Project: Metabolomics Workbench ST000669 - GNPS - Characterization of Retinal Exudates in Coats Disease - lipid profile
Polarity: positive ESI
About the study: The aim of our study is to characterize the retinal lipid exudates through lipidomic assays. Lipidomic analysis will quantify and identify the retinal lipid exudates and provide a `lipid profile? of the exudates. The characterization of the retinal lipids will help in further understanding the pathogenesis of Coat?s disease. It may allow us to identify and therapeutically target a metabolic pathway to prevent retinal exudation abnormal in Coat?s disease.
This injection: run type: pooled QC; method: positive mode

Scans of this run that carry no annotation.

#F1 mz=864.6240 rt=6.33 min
mz,int
184.0725,0.14
806.5675,1.00

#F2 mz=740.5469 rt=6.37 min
mz,int
313.2741,0.11
599.5031,1.00

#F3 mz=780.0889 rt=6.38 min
mz,int
184.0736,0.48
185.0763,0.06
758.5690,0.68
759.5739,1.00
760.5762,0.47

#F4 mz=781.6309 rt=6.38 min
mz,int
146.9824,0.08
184.0737,1.00
185.0761,0.07
576.5048,0.12
597.4819,0.11
598.4901,0.41
621.4877,0.08
721.4861,0.12
722.4800,0.48
745.4791,0.09
758.5677,0.39
759.5727,0.06
760.5679,0.04
761.5788,0.06

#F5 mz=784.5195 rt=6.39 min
mz,int
184.0733,1.00
185.0766,0.39
186.0782,0.16

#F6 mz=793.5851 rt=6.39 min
mz,int
184.0738,0.34
185.0754,0.05
621.4802,0.02
652.5327,0.02
745.4673,0.01
758.5637,0.10
759.5740,0.13
760.5779,0.09
761.5768,0.04
780.5497,0.07
782.5692,0.15
783.5787,0.02
784.5715,0.03
785.5784,0.02
793.5856,1.00

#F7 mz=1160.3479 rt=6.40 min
mz,int
184.0728,0.15
597.4911,0.05
721.4728,0.09
758.5684,0.78
759.5424,0.05
759.5726,0.09
780.5526,1.00
781.5479,0.10
782.5643,0.47
783.5659,0.05
804.5469,0.50
805.5477,0.06
1160.3379,0.69

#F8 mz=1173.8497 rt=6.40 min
mz,int
184.0737,0.23
758.5689,0.69
759.5477,0.07
759.5764,0.21
760.5638,0.05
780.5536,0.12
781.5666,0.09
782.5702,1.00
783.5685,0.60
804.5538,0.04
805.5599,0.07
806.5688,0.53
807.5669,0.26
808.5762,0.11
830.5684,0.08
1173.8490,0.24

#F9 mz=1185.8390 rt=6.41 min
mz,int
184.0725,0.19
745.4716,0.05
758.5278,0.07
758.5701,0.49
759.5749,0.15
780.5559,0.19
781.5309,0.07
781.5588,0.06
782.5624,1.00
783.5712,0.49
784.5787,0.07
804.5535,0.12
805.5672,0.15
806.5614,0.67
807.5735,0.38
808.5879,0.27
830.5472,0.11
830.5803,0.06
831.5642,0.07
832.5764,0.18
1185.8424,0.49

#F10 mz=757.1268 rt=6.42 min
mz,int
124.9989,0.04
184.0726,1.00
185.0750,0.07
478.3278,0.05

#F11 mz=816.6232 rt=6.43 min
mz,int
184.0730,0.19
758.5668,1.00

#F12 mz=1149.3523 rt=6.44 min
mz,int
184.0733,0.09
758.5682,1.00
759.5679,0.13
780.5490,0.07
781.5556,0.06
782.5668,0.52
1149.3440,0.07

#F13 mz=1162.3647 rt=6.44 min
mz,int
184.0730,0.15
758.5693,1.00
759.5716,0.38
760.5739,0.09
782.5649,0.28
783.5753,0.24
784.5777,0.10
806.5776,0.10
807.5731,0.11
808.5816,0.39

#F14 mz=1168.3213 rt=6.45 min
mz,int
184.0737,0.13
758.5676,0.56
759.5690,0.86
760.5756,0.46
761.5811,0.19
782.5671,0.23
783.5724,0.30
784.5753,0.25
785.5829,0.16
1168.3260,1.00

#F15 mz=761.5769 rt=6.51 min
mz,int
184.0738,0.25
185.0767,0.11
186.0780,0.08
187.0809,0.01
761.5761,1.00

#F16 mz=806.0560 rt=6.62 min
mz,int
184.0731,1.00
185.0755,0.06
623.4937,0.08
747.4890,0.07
758.5659,0.07
759.5690,0.05
784.5824,0.47
785.5856,0.64
786.5917,0.31

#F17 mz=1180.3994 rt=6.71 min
mz,int
184.0733,0.11
758.5687,0.62
759.5709,0.18
760.5743,0.04
782.5693,0.06
783.5714,0.05
784.5840,1.00
785.5868,0.16
808.5834,0.05
809.5889,0.05

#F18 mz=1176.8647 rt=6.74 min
mz,int
184.0729,0.12
758.5710,0.10
759.5695,0.12
784.5818,1.00
785.5872,0.56
786.5903,0.11
809.5848,0.07
810.5949,0.09
811.5975,0.06

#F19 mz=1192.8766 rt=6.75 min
mz,int
184.0726,0.17
758.5700,0.50
759.5701,0.20
782.5652,0.14
783.5704,0.09
784.5815,1.00
785.5879,0.36
808.5837,0.40
809.5890,0.23
810.5929,0.07

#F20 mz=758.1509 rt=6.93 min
mz,int
184.0732,1.00

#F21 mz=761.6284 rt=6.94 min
mz,int
125.0003,0.09
184.0729,1.00
185.0757,0.47
759.1545,0.11

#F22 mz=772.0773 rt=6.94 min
mz,int
184.0732,1.00
185.0772,0.05
723.4910,0.05
724.4951,0.04
760.5854,0.56
761.5845,0.41
766.5753,0.12
772.0740,0.17

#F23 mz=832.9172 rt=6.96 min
mz,int
146.9807,0.05
184.0732,0.75
185.0752,0.04
627.5400,0.08
649.5154,0.94
650.5121,0.07
745.5659,0.05
745.5959,0.06
760.5860,0.06
773.5131,1.00
774.5936,0.09
808.5694,0.07
808.6047,0.04
810.6041,0.12
811.5618,0.06
811.6081,0.28
812.6062,0.23
813.6052,0.15
814.6266,0.05
829.9469,0.04

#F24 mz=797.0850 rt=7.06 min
mz,int
184.0732,1.00
185.0761,0.16
186.0774,0.05
760.5775,0.13
761.5917,0.14
773.5043,0.04
782.5634,0.19
783.5748,0.12
785.6036,0.04
786.5991,0.28
787.5991,0.38
788.6043,0.51
789.6091,0.24
790.6140,0.06

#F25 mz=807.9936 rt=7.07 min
mz,int
184.0734,0.59
185.0763,0.06
786.5999,0.83
787.6027,1.00
788.6052,0.32

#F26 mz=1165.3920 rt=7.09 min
mz,int
184.0733,0.22
734.5329,0.04
734.5748,0.12
757.6273,0.05
758.5674,0.24
760.5805,1.00
761.5834,0.23
762.5916,0.06
782.5700,0.09
783.5466,0.04
783.5731,0.10
784.5878,0.21
786.5962,0.93
787.5994,0.18
788.6031,0.06
808.5826,0.05
809.5782,0.10
810.6005,0.59
811.5972,0.15

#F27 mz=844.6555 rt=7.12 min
mz,int
184.0728,0.17
786.5977,1.00

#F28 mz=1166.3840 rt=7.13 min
mz,int
184.0730,0.10
760.5829,0.51
761.5902,0.07
786.5993,1.00
787.6015,0.13

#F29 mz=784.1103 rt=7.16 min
mz,int
184.0733,1.00
185.0756,0.05
760.5823,0.07
761.5891,0.10
762.5884,0.13
763.5903,0.09

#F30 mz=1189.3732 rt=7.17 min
mz,int
184.0726,0.23
749.5120,0.08
760.5898,0.32
761.5844,0.10
770.6017,0.27
771.6091,0.21
772.5939,0.18
782.5677,0.40
783.5704,0.08
784.5836,0.07
786.6019,1.00
787.6049,0.47
788.6144,0.10
789.6188,0.07
796.6163,0.08
797.6239,0.09
808.5830,0.48
809.5909,0.13
810.6037,0.42
811.6032,0.13
832.5786,0.32
1189.3807,0.99

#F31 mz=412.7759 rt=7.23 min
mz,int
86.0979,0.05
319.1949,1.00
321.2105,0.05
323.2207,0.07
337.2164,0.08
347.2180,0.06
412.7802,0.43

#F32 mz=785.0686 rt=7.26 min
mz,int
184.0732,1.00
185.0770,0.06
760.5787,0.06
761.5838,0.06
782.5648,0.06
783.5649,0.06
785.0758,0.04

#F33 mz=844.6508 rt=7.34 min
mz,int
184.0730,0.17
786.5988,1.00

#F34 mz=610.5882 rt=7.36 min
mz,int
59.0624,0.23
311.2639,0.03
312.2613,0.06
313.2725,0.09
314.2770,0.08
315.2802,0.05
337.2738,0.08
338.2792,0.04
339.2745,0.03
369.3561,0.06
534.5332,0.03
573.4902,0.04
574.4882,0.05
575.4940,0.78
593.5085,0.10
610.5875,1.00

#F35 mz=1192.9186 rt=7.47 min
mz,int
184.0734,0.19
759.6107,0.05
760.5618,0.05
760.6037,0.08
761.6443,0.08
762.5809,0.05
785.6500,0.07
786.6000,1.00
787.6049,0.54
807.6492,0.06
808.5710,0.04
810.6057,0.06
811.6772,0.04
812.6109,0.49
812.6666,0.06
813.6161,0.28
814.6354,0.05
836.6387,0.05

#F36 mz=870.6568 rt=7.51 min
mz,int
184.0732,0.13
812.6168,1.00
870.6592,0.27

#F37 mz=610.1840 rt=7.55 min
mz,int
221.0841,0.11
266.9988,0.11
281.0510,0.13
326.9662,0.02
355.0702,0.61
400.9842,0.07
415.0365,0.05
575.5027,0.05
577.1251,0.03
610.1824,1.00

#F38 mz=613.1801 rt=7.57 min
mz,int
221.0842,0.03
222.0852,0.03
223.0818,0.02
266.9972,0.02
268.0002,0.02
268.9968,0.03
269.9982,0.01
281.0532,0.02
282.0509,0.03
283.0500,0.03
284.0478,0.02
355.0699,0.06
356.0714,0.13
357.0673,0.15
358.0687,0.16
402.9852,0.02
403.9835,0.02
417.0338,0.01
418.0300,0.02
492.0573,0.01
580.1262,0.01
613.1816,1.00

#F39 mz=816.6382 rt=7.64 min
mz,int
184.0732,0.90
185.0770,0.24
186.0787,0.15
633.5086,0.07
633.5310,0.06
757.5120,0.42
758.5642,1.00
786.6044,0.05
788.6235,0.08
810.5922,0.06
810.6406,0.05
811.6733,0.04
812.6209,0.05
813.5981,0.05

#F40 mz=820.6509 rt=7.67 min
mz,int
184.0728,0.55
762.5964,1.00

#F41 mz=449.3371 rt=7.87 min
mz,int
59.0627,0.96
162.9448,0.06
180.9572,0.04
410.3068,0.06
419.3127,0.74
449.3356,1.00

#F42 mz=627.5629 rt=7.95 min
mz,int
59.0627,1.00
59.0766,0.18
147.1134,0.07
313.2700,0.39
327.2488,0.22
339.2896,0.27
577.4992,0.48

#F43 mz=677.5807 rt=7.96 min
mz,int
59.0630,0.34
59.0869,0.02
309.1902,0.02
339.2897,0.02
369.3698,0.04
579.5249,0.04
579.5361,0.04
579.5468,0.03
617.1725,0.08
677.5764,1.00

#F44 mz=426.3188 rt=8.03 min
mz,int
86.0983,0.01
104.1098,0.01
118.9206,0.01
162.9458,0.11
166.0665,0.01
180.9584,0.03
184.0736,0.02
222.0181,0.03
264.2672,0.15
294.2043,0.01
307.2041,0.02
336.8606,0.02
354.8752,0.02
417.3168,0.20
426.3217,1.00

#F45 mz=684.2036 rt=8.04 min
mz,int
147.0654,0.02
207.0322,0.03
221.0842,0.08
266.9993,0.03
281.0516,0.05
295.1038,0.02
341.0180,0.26
355.0700,0.18
359.0285,0.02
400.9838,0.03
429.0882,0.41
684.1996,1.00

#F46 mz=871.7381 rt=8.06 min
mz,int
184.0733,0.20
813.6810,1.00
871.7303,0.13

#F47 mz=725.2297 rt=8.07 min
mz,int
59.0625,0.28
643.5270,0.04
725.2315,1.00

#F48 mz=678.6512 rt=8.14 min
mz,int
59.0623,0.25
121.0974,0.06
175.1493,0.10
265.2380,0.09
379.2836,0.42
381.2984,0.55
383.3182,0.07
404.3218,0.07
407.3171,0.11
413.3135,1.00
413.8163,0.19
507.3588,0.17
601.5121,0.27
601.5427,0.18
661.5430,0.29
676.3566,0.19
676.3970,0.19
678.6494,0.82

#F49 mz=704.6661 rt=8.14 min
mz,int
59.0624,0.16
184.0710,0.76
185.0762,0.20
311.2943,0.03
370.3525,0.15
628.6065,0.16
686.5584,0.13
704.6643,1.00

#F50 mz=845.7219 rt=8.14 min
mz,int
184.0734,0.18
787.6614,1.00
810.6875,0.04
845.7109,0.08

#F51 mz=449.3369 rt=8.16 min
mz,int
59.0624,0.92
410.3235,0.05
419.3047,0.08
419.3226,0.10
449.3383,1.00

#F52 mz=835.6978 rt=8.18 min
mz,int
652.6001,0.56
776.5916,1.00

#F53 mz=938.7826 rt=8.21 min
mz,int
149.0234,0.17
167.0338,0.05
261.1477,0.04
279.1588,0.08
391.2836,1.00
419.3510,0.20
475.4148,0.34
531.4739,0.06
548.4997,0.58
851.6712,0.06
938.7704,0.24

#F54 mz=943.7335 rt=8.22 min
mz,int
413.2641,1.00
553.4563,0.31
943.7288,0.50

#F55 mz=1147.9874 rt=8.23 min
mz,int
553.4557,0.12
617.5080,1.00
1147.9705,0.12

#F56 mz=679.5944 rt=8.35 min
mz,int
59.0626,1.00
69.0770,0.05
162.9486,0.04
262.2565,0.08
379.2820,0.20
413.3176,0.19
413.8079,0.36
414.3183,0.29
455.1859,0.07
506.3683,0.07
511.2398,0.69
567.3098,0.22
598.5971,0.15
616.6131,0.54
623.3384,0.12
623.3791,0.39
634.6101,0.36
644.6562,0.12
661.6202,0.24

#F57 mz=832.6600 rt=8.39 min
mz,int
124.9958,0.01
184.0741,0.09
185.0782,0.01
385.2704,0.02
519.4361,0.03
543.4410,0.01
569.4575,0.01
612.5795,0.01
627.5383,0.01
630.6268,0.01
648.4941,0.01
649.5154,0.09
652.6439,0.01
773.5104,0.09
773.6168,0.01
774.5876,0.01
774.6223,0.09
789.5751,0.01
797.6249,0.01
797.6671,0.10
803.1144,0.02
832.6665,1.00

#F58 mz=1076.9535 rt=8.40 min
mz,int
419.3522,0.26
475.4159,0.58
529.4574,0.17
531.4742,0.13
548.5038,1.00
1076.9569,0.18

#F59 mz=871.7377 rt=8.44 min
mz,int
184.0718,0.20
811.6332,0.05
813.6034,0.05
813.6810,1.00
871.7340,0.26

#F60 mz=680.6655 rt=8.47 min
mz,int
59.0626,0.17
264.2673,0.01
369.3590,0.01
379.2779,0.01
381.3028,0.07
383.3155,0.10
407.3171,0.06
409.3300,0.01
435.3450,0.02
439.2028,0.02
463.3759,0.03
491.4077,0.02
495.2646,0.05
519.4377,0.03
547.4715,0.02
551.3254,0.05
575.5045,0.07
603.5333,0.03
604.5972,0.04
607.3838,0.07
663.4519,0.19
680.6620,1.00

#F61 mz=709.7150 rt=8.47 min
mz,int
59.0618,0.15
88.1123,1.00
173.0831,0.04
264.2645,0.18
604.5826,0.32
604.6084,0.74
622.6157,0.17

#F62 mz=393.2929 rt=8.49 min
mz,int
66.0436,0.05
149.0232,0.76
150.0272,1.00
151.0291,0.80
168.0339,0.28
169.0416,0.24

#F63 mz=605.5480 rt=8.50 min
mz,int
69.0758,0.01
85.0999,0.01
109.0996,0.01
135.1152,0.01
223.0504,0.02
236.2378,0.04
237.2314,0.03
253.2687,0.02
264.2685,0.05
265.2764,0.07
267.2641,0.03
605.5461,1.00
